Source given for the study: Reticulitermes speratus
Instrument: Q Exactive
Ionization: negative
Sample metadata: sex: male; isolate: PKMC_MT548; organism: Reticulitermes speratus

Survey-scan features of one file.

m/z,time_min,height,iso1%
485.839,6.39,2.0e4,-
276.907,6.39,1.7e4,-
316.896,6.39,1.7e4,-
321.921,6.39,1.7e4,-
391.871,6.39,1.5e4,-
456.885,6.42,3.3e4,-
361.889,6.42,2.4e4,-
459.837,6.42,2.3e4,-
226.961,6.42,2.0e4,-
475.809,6.45,2.0e4,-
323.910,6.45,2.0e4,-
252.916,6.45,1.6e4,-
300.005,6.45,1.3e4,-
408.844,6.49,1.5e4,-
434.872,6.49,1.3e4,-
270.929,6.52,2.9e4,-
346.924,6.52,1.9e4,-
417.854,6.52,1.6e4,-
387.833,6.52,1.6e4,-
281.950,6.52,1.6e4,-
318.894,6.52,1.5e4,-
350.913,6.55,3.4e4,-
660.708,6.55,2.2e4,-
369.860,6.55,2.1e4,-
231.871,6.55,1.9e4,-
393.893,6.55,1.9e4,-
566.771,6.55,1.8e4,-
430.921,6.55,1.5e4,-
445.831,6.55,1.4e4,-
540.821,6.58,2.4e4,-
325.906,6.58,2.3e4,-
250.908,6.58,2.2e4,-
309.879,6.58,1.9e4,-
492.820,6.58,1.7e4,-
382.940,6.58,1.7e4,-
426.908,6.58,1.7e4,-
573.789,6.58,1.6e4,-
410.812,6.58,1.6e4,-
405.863,6.58,1.5e4,-
412.865,6.58,1.3e4,-
236.929,6.62,2.6e4,-
444.887,6.62,2.4e4,-
294.954,6.62,1.7e4,-
232.897,6.62,1.7e4,-
384.886,6.62,1.4e4,-
264.953,6.62,1.3e4,-
521.845,6.66,2.4e4,-
337.952,6.66,1.5e4,-
389.269,6.69,2.7e4,-
277.184,6.69,1.7e4,-
400.857,6.69,1.7e4,-
523.849,6.69,1.5e4,-
295.915,6.69,1.3e4,-
396.890,6.72,2.4e4,-
469.137,6.72,1.8e4,-
410.935,6.72,1.5e4,-
298.964,6.72,1.5e4,-
437.847,6.72,1.4e4,-
359.898,6.72,1.4e4,-
472.905,6.72,1.4e4,-
286.983,6.72,1.4e4,-
465.819,6.72,1.3e4,-
392.869,6.75,2.0e4,-
443.865,6.75,1.7e4,-
241.946,6.75,1.3e4,-
315.254,6.78,3.4e4,-
320.952,6.78,3.1e4,-
469.780,6.78,2.5e4,-
317.880,6.78,2.0e4,-
485.839,6.78,2.0e4,-
414.912,6.78,1.7e4,-
321.872,6.78,1.5e4,-
321.921,6.78,1.4e4,-
258.983,6.78,1.3e4,-
463.814,6.81,1.7e4,-
430.885,6.81,1.6e4,-
660.708,6.81,1.6e4,-
330.908,6.81,1.5e4,-
348.928,6.85,2.0e4,-
260.983,6.85,1.4e4,-
277.877,6.85,1.4e4,-
423.837,6.88,1.8e4,-
340.907,6.88,1.8e4,-
342.897,6.88,1.7e4,-
472.852,6.88,1.4e4,-
300.962,6.90,2.6e4,-
517.832,6.90,2.4e4,-
379.866,6.90,2.2e4,-
321.888,6.90,2.0e4,-
326.852,6.90,2.0e4,-
362.864,6.90,1.4e4,-
501.857,6.92,2.1e4,-
396.909,6.92,2.0e4,-
424.832,6.92,1.9e4,-
333.895,6.92,1.7e4,-
226.966,6.92,1.3e4,-
473.839,6.92,1.3e4,-
412.852,6.95,2.3e4,-
406.846,6.95,2.2e4,-
348.891,6.95,1.8e4,-
327.887,6.95,1.7e4,-
521.212,6.95,1.6e4,-
410.812,6.95,1.5e4,-
337.952,6.95,1.3e4,-
375.877,6.97,2.2e4,-
408.894,6.97,1.8e4,-
446.831,6.97,1.7e4,-
351.905,6.97,1.7e4,-
306.909,6.97,1.7e4,-
330.885,6.97,1.6e4,-
402.938,6.97,1.4e4,-
405.848,6.97,1.4e4,-
460.859,6.97,1.4e4,-
346.994,7.01,3.0e4,-
518.831,7.01,2.0e4,-
316.897,7.01,1.8e4,-
332.922,7.01,1.7e4,-
480.989,7.01,1.6e4,-
573.788,7.01,1.6e4,-
232.897,7.01,1.6e4,-
248.900,7.01,1.6e4,-
411.838,7.01,1.5e4,-
344.979,7.01,1.5e4,-
296.947,7.01,1.4e4,-
298.914,7.04,1.9e4,-
297.827,7.04,1.9e4,-
437.847,7.04,1.8e4,-
356.922,7.04,1.6e4,-
431.878,7.04,1.6e4,-
348.870,7.04,1.5e4,-
393.893,7.07,2.2e4,-
292.958,7.07,2.1e4,-
511.792,7.07,2.0e4,-
468.816,7.07,1.9e4,-
418.846,7.07,1.6e4,-
489.827,7.07,1.5e4,-
349.905,7.07,1.3e4,-
308.864,7.07,1.3e4,-
298.247,7.10,1.7e4,-
358.819,7.15,1.5e4,-
318.894,7.15,1.4e4,-
348.940,7.15,1.3e4,-
379.877,7.18,2.4e4,-
444.910,7.18,2.1e4,-
317.965,7.18,2.0e4,-
478.849,7.18,1.6e4,-
488.808,7.18,1.6e4,-
332.870,7.18,1.5e4,-
386.894,7.18,1.5e4,-
332.941,7.18,1.3e4,-
492.821,7.21,2.1e4,-
302.943,7.21,1.8e4,-
492.856,7.21,1.4e4,-
380.900,7.23,1.9e4,-
330.899,7.23,1.8e4,-
414.912,7.26,2.3e4,-
521.212,7.26,2.0e4,-
533.806,7.26,1.7e4,-
316.947,7.26,1.5e4,-
334.880,7.26,1.5e4,-
394.839,7.26,1.3e4,-
521.845,7.28,3.1e4,-
387.833,7.28,1.5e4,-
439.888,7.32,2.1e4,-
289.936,7.35,2.3e4,-
486.787,7.35,2.0e4,-
459.804,7.35,1.6e4,-
276.995,7.35,1.6e4,-
313.871,7.35,1.6e4,-
382.885,7.38,2.1e4,-
342.117,7.38,2.0e4,-
493.820,7.38,1.7e4,-
381.858,7.38,1.7e4,-
336.880,7.38,1.5e4,-
371.243,7.41,2.4e4,-
439.814,7.41,1.7e4,-
277.184,7.41,1.6e4,-
313.968,7.41,1.5e4,-
334.865,7.41,1.3e4,-
262.921,7.44,2.0e4,-
371.849,7.44,1.9e4,-
253.919,7.44,1.8e4,-
416.878,7.44,1.6e4,-
330.908,7.44,1.5e4,-
359.898,7.44,1.3e4,-
279.857,7.44,1.3e4,-
237.000,7.47,2.0e4,-
260.932,7.47,2.0e4,-
325.862,7.47,1.5e4,-
457.119,7.50,2.8e4,-
393.893,7.50,1.7e4,-
221.842,7.50,1.3e4,-
387.893,7.52,2.2e4,-
265.851,7.52,1.7e4,-
384.861,7.52,1.3e4,-
289.885,7.54,2.6e4,-
342.824,7.54,1.9e4,-
391.872,7.57,2.9e4,-
521.213,7.57,2.7e4,-
315.050,7.57,2.4e4,-
